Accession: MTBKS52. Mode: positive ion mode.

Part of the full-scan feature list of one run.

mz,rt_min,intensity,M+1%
516.437,14.62,1.5e1,-
141.973,14.63,5.3e1,-
578.554,14.63,2.9e1,-
113.964,14.63,2.1e1,-
644.587,14.63,1.6e1,-
698.649,14.63,1.1e1,-
241.883,14.64,2.7e1,-
592.564,14.64,2.4e1,-
620.596,14.64,2.2e1,-
604.574,14.64,2.2e1,-
138.975,14.64,1.9e1,-
582.591,14.64,1.7e1,-
595.592,14.64,1.3e1,-
635.606,14.64,1.2e1,-
271.086,14.65,3.6e1,-
538.531,14.65,2.5e1,-
518.461,14.65,2.4e1,-
507.442,14.65,2.2e1,-
588.545,14.65,1.9e1,-
454.433,14.65,1.7e1,-
527.233,14.65,3.8e1,-
592.576,14.65,2.2e1,-
524.495,14.65,2.0e1,-
528.229,14.65,1.4e1,-
507.253,14.66,5.9e1,-
541.184,14.66,5.8e1,-
617.410,14.66,2.1e1,-
532.466,14.66,2.0e1,-
154.972,14.66,2.0e1,-
622.615,14.66,2.0e1,-
467.434,14.66,1.6e1,-
456.452,14.66,1.6e1,-
967.530,14.66,1.2e1,-
145.953,14.67,3.6e1,-
526.532,14.67,1.8e1,-
591.542,14.67,1.1e1,-
481.462,14.67,1.1e1,-
272.085,14.67,1.1e1,-
637.300,14.68,6.1e1,-
468.453,14.68,2.8e1,-
648.622,14.68,1.8e1,-
649.389,14.68,1.1e1,-
114.011,14.68,1.0e1,-
157.080,14.69,2.6e1,-
540.525,14.69,2.6e1,-
413.274,14.69,1.8e1,-
553.537,14.69,1.6e1,-
443.324,14.69,1.5e1,-
313.267,14.70,6.5e1,-
115.963,14.70,2.8e1,-
449.261,14.70,2.6e1,-
470.464,14.70,2.0e1,-
355.280,14.70,1.2e1,-
506.459,14.71,3.7e1,-
659.264,14.71,2.9e1,-
544.479,14.71,2.1e1,-
639.396,14.71,1.6e1,-
529.238,14.71,1.3e1,-
507.261,14.71,6.3e1,-
604.557,14.71,2.6e1,-
731.426,14.71,2.1e1,-
633.399,14.71,1.6e1,-
453.769,14.71,1.5e1,-
186.979,14.72,4.2e1,-
616.393,14.73,3.8e1,-
566.548,14.73,3.8e1,-
617.402,14.73,2.6e1,-
600.528,14.73,1.9e1,-
558.492,14.73,1.1e1,-
156.984,14.73,1.1e1,-
492.438,14.74,3.0e1,-
608.596,14.74,2.8e1,-
490.432,14.74,1.8e1,-
508.484,14.75,3.9e1,-
615.391,14.75,2.5e1,-
138.971,14.75,2.3e1,-
452.410,14.75,1.9e1,-
509.469,14.75,1.8e1,-
482.459,14.76,3.7e1,-
620.606,14.76,3.0e1,-
606.580,14.76,3.0e1,-
157.082,14.76,3.0e1,-
504.451,14.76,2.9e1,-
650.651,14.76,1.9e1,-
158.955,14.76,1.4e1,-
500.494,14.76,1.3e1,-
243.884,14.76,5.4e1,-
548.513,14.76,3.2e1,-
480.441,14.76,3.0e1,-
313.898,14.76,2.4e1,-
497.478,14.76,1.5e1,-
578.185,14.76,1.3e1,-
506.249,14.77,4.0e1,-
524.503,14.77,4.0e1,-
594.577,14.77,2.9e1,-
564.540,14.77,2.9e1,-
631.582,14.77,1.2e1,-
532.474,14.78,3.3e1,-
512.495,14.78,2.2e1,-
137.965,14.78,2.0e1,-
271.086,14.78,1.8e1,-
495.467,14.78,1.7e1,-
506.456,14.79,4.0e1,-
468.452,14.79,3.5e1,-
534.493,14.79,3.3e1,-
241.883,14.79,2.6e1,-
576.533,14.79,2.5e1,-
607.585,14.79,1.6e1,-
569.566,14.79,1.6e1,-
621.589,14.79,1.1e1,-
442.437,14.79,1.1e1,-
509.482,14.80,2.8e1,-
550.524,14.81,3.4e1,-
541.185,14.81,3.1e1,-
614.555,14.81,1.2e1,-
580.202,14.81,1.1e1,-
522.500,14.82,3.7e1,-
568.569,14.82,3.6e1,-
518.473,14.82,3.3e1,-
562.532,14.82,2.9e1,55
670.618,14.82,1.7e1,-
554.545,14.82,3.4e1,-
630.583,14.82,3.0e1,-
165.985,14.82,2.0e1,-
538.525,14.83,3.2e1,-
492.448,14.83,2.9e1,-
577.531,14.83,1.6e1,-
580.562,14.84,3.2e1,-
284.907,14.84,2.9e1,-
454.432,14.84,1.8e1,-
117.958,14.84,1.3e1,-
616.567,14.85,2.6e1,-
581.566,14.85,2.0e1,-
534.491,14.86,3.9e1,-
453.781,14.86,1.9e1,-
561.523,14.86,1.5e1,-
620.606,14.87,3.4e1,-
145.956,14.87,3.3e1,-
498.488,14.87,2.9e1,-
593.578,14.87,2.0e1,-
507.461,14.87,1.7e1,-
559.496,14.87,1.7e1,-
570.473,14.87,1.6e1,-
547.485,14.87,1.5e1,-
539.536,14.87,1.4e1,-
141.981,14.88,5.9e1,-
520.473,14.88,3.8e1,-
592.562,14.88,3.5e1,-
518.458,14.88,3.0e1,-
608.594,14.88,2.9e1,-
283.280,14.88,2.5e1,-
567.547,14.88,2.1e1,-
630.597,14.88,1.7e1,-
574.516,14.89,3.0e1,-
311.252,14.89,1.9e1,-
244.882,14.89,1.7e1,-
101.964,14.89,1.3e1,-
619.606,14.90,1.6e1,-
537.190,14.90,1.1e1,-
686.496,14.90,1.0e1,-
480.452,14.91,3.3e1,-
508.475,14.92,5.1e1,-
142.987,14.92,3.3e1,-
518.458,14.92,3.0e1,-
470.470,14.92,2.2e1,-
577.546,14.92,1.9e1,-
537.508,14.92,1.9e1,-
270.093,14.92,1.4e1,-
617.577,14.92,1.4e1,-
550.516,14.93,4.5e1,-
546.499,14.93,3.6e1,-
137.963,14.93,2.1e1,-
691.457,14.93,1.5e1,-
506.467,14.93,3.6e1,-
532.470,14.93,3.5e1,-
478.438,14.93,2.2e1,-
508.269,14.93,2.2e1,-
647.614,14.93,1.6e1,-
468.446,14.94,3.2e1,-
644.592,14.94,2.6e1,61
504.443,14.94,2.4e1,-
676.651,14.94,1.5e1,-
496.483,14.95,4.8e1,-
510.493,14.95,4.3e1,-
632.594,14.95,2.9e1,-
143.065,14.95,1.9e1,-
623.629,14.96,1.9e1,-
572.514,14.96,1.9e1,-
464.413,14.96,1.6e1,-
520.479,14.97,5.1e1,-
616.401,14.97,3.1e1,-
593.565,14.97,1.8e1,-
595.597,14.97,1.7e1,-
500.522,14.97,1.2e1,-
650.628,14.98,3.2e1,-
660.623,14.98,2.4e1,-
621.592,14.98,1.9e1,-
538.523,14.98,5.7e1,-
313.266,14.98,5.4e1,-
548.505,14.98,4.3e1,-
624.630,14.98,2.4e1,-
662.652,14.98,2.4e1,-
547.495,14.98,1.7e1,-
245.880,14.99,3.6e1,-
535.504,14.99,2.0e1,-
429.267,14.99,1.9e1,-
100.957,14.99,1.9e1,-
715.170,14.99,1.5e1,-
663.625,14.99,1.5e1,-
186.980,15.00,5.6e1,-
580.570,15.00,4.9e1,-
565.530,15.00,2.1e1,-
688.655,15.00,1.7e1,-
649.631,15.00,1.4e1,-
518.469,15.01,3.1e1,-
508.479,15.02,5.9e1,-
115.963,15.02,5.1e1,-
241.883,15.02,2.9e1,-
558.491,15.02,2.6e1,-
447.238,15.02,2.4e1,-
553.532,15.02,2.4e1,-
101.966,15.02,1.6e1,-
145.951,15.03,4.7e1,-
157.081,15.03,4.3e1,-
607.583,15.03,2.3e1,-
525.508,15.03,1.8e1,-
603.401,15.03,1.7e1,-
592.572,15.04,5.0e1,-
506.460,15.04,4.6e1,-
537.516,15.04,2.7e1,-
286.906,15.04,2.1e1,-
561.518,15.04,2.0e1,-
595.568,15.04,2.0e1,-
507.455,15.04,1.9e1,-
550.514,15.04,4.9e1,-
619.592,15.04,2.0e1,-
555.566,15.04,1.7e1,-
528.542,15.04,1.6e1,-
510.495,15.05,5.6e1,-
526.531,15.05,4.1e1,-
594.580,15.05,4.1e1,-
608.608,15.05,4.0e1,-
282.271,15.05,3.3e1,-
137.962,15.05,2.2e1,-
143.067,15.05,1.8e1,-
141.953,15.06,4.2e1,-
572.516,15.06,2.7e1,-
183.961,15.06,2.3e1,-
570.498,15.06,1.9e1,-
158.958,15.06,1.8e1,-
178.988,15.06,1.6e1,-
125.966,15.06,1.6e1,-
514.523,15.06,1.6e1,-
109.520,15.06,1.3e1,-
687.630,15.06,1.3e1,-
564.530,15.07,5.3e1,-
632.605,15.07,3.8e1,-
498.495,15.07,3.5e1,-
662.641,15.07,3.0e1,-
117.961,15.07,2.0e1,-
716.692,15.07,1.3e1,-
201.979,15.07,1.1e1,-
568.566,15.08,4.3e1,-
245.875,15.08,3.9e1,-
544.483,15.08,2.9e1,-
156.988,15.08,2.0e1,-
529.238,15.08,1.8e1,-
480.442,15.09,3.8e1,-
593.579,15.09,2.3e1,-
535.498,15.09,2.2e1,-
578.556,15.09,5.5e1,-
608.602,15.09,4.3e1,43
582.598,15.09,3.6e1,-
660.650,15.09,2.8e1,-
504.449,15.09,2.7e1,-
313.900,15.09,2.6e1,-
563.516,15.09,2.3e1,-
670.611,15.09,2.0e1,-
522.492,15.10,6.2e1,-
496.470,15.10,5.1e1,-
101.068,15.10,4.8e1,-
110.016,15.10,4.2e1,-
518.463,15.10,3.4e1,-
563.530,15.10,2.7e1,-
511.492,15.10,2.5e1,-
579.550,15.10,2.3e1,-
485.471,15.10,1.1e1,-
549.507,15.11,3.1e1,-
515.354,15.11,2.7e1,-
551.524,15.11,2.6e1,-
599.411,15.11,1.7e1,-
606.583,15.12,5.0e1,-
138.974,15.12,4.7e1,-
634.614,15.12,3.6e1,-
468.445,15.12,3.1e1,-
553.541,15.12,2.4e1,-
483.454,15.12,1.6e1,-
105.954,15.12,1.2e1,-
594.595,15.13,4.2e1,-
146.974,15.13,3.3e1,-
553.530,15.13,3.2e1,-
535.484,15.13,2.4e1,-
158.967,15.13,2.3e1,-
603.555,15.13,2.3e1,-
530.460,15.13,2.0e1,-
442.428,15.13,1.3e1,-
702.666,15.13,1.2e1,-
538.529,15.14,5.0e1,-
142.988,15.14,4.7e1,-
648.623,15.14,3.4e1,-
453.783,15.14,3.2e1,-
100.957,15.14,2.9e1,-
595.581,15.14,2.6e1,-
478.436,15.14,2.0e1,-
494.800,15.14,1.9e1,-
580.568,15.15,4.9e1,-
560.499,15.15,4.0e1,-
567.556,15.15,3.5e1,-
609.608,15.15,2.8e1,-
521.474,15.15,2.5e1,-
504.439,15.15,2.4e1,-
528.532,15.15,2.1e1,-
637.644,15.15,2.1e1,-
302.900,15.15,1.4e1,-
492.453,15.15,3.3e1,-
100.954,15.15,3.1e1,-
577.530,15.15,2.9e1,-
618.581,15.16,3.9e1,56
670.629,15.16,1.9e1,-
566.553,15.17,5.3e1,-
165.988,15.17,4.6e1,-
492.444,15.17,3.9e1,-
245.877,15.17,3.7e1,-
650.648,15.17,3.0e1,-
313.265,15.17,2.8e1,-
555.557,15.17,2.8e1,-
515.344,15.17,2.6e1,-
128.949,15.17,1.0e1,-
522.493,15.18,7.2e1,-
115.965,15.18,6.4e1,-
574.525,15.18,5.0e1,50
636.629,15.18,4.8e1,-
506.467,15.18,4.0e1,-
662.636,15.18,3.8e1,-
630.594,15.18,3.2e1,-
509.468,15.18,2.7e1,-
117.960,15.18,2.7e1,-
313.902,15.18,2.4e1,-
454.421,15.18,1.6e1,-
571.485,15.18,1.1e1,-
580.560,15.19,5.7e1,-
594.582,15.19,5.4e1,-
606.580,15.19,4.8e1,-
101.506,15.19,4.7e1,-
532.473,15.19,3.9e1,-
113.963,15.19,3.2e1,-
470.460,15.19,2.7e1,-
534.501,15.20,6.1e1,-
620.606,15.20,5.0e1,-
563.527,15.20,3.4e1,-
553.544,15.20,3.3e1,-
600.542,15.20,3.1e1,-
672.627,15.20,2.5e1,64
112.964,15.20,1.4e1,-
156.993,15.20,1.3e1,-
634.606,15.20,4.9e1,-
137.960,15.20,2.2e1,-
167.985,15.20,2.2e1,-
111.272,15.20,1.1e1,-
145.953,15.21,6.9e1,-
526.526,15.21,4.9e1,-
523.490,15.21,3.2e1,-
656.617,15.21,2.0e1,-
600.389,15.21,1.1e1,-
562.518,15.23,6.1e1,-
520.478,15.23,5.7e1,35
606.590,15.23,5.7e1,-
453.772,15.23,4.0e1,-
549.512,15.23,3.1e1,-
513.509,15.23,2.3e1,-
505.438,15.23,1.2e1,-
157.081,15.24,5.7e1,-
369.288,15.24,4.9e1,-
588.538,15.24,4.2e1,-
114.013,15.24,3.0e1,-
567.546,15.24,2.7e1,-
645.604,15.24,2.3e1,-
579.560,15.24,2.3e1,-
516.459,15.24,2.2e1,-
243.882,15.25,7.1e1,-
508.475,15.25,7.0e1,-
534.492,15.25,6.9e1,-
596.589,15.25,4.4e1,-
101.008,15.25,4.4e1,-
484.482,15.25,4.2e1,-
539.519,15.25,3.8e1,-
500.520,15.25,1.6e1,-
186.979,15.26,6.6e1,-
608.605,15.26,6.2e1,-
650.640,15.26,4.2e1,-
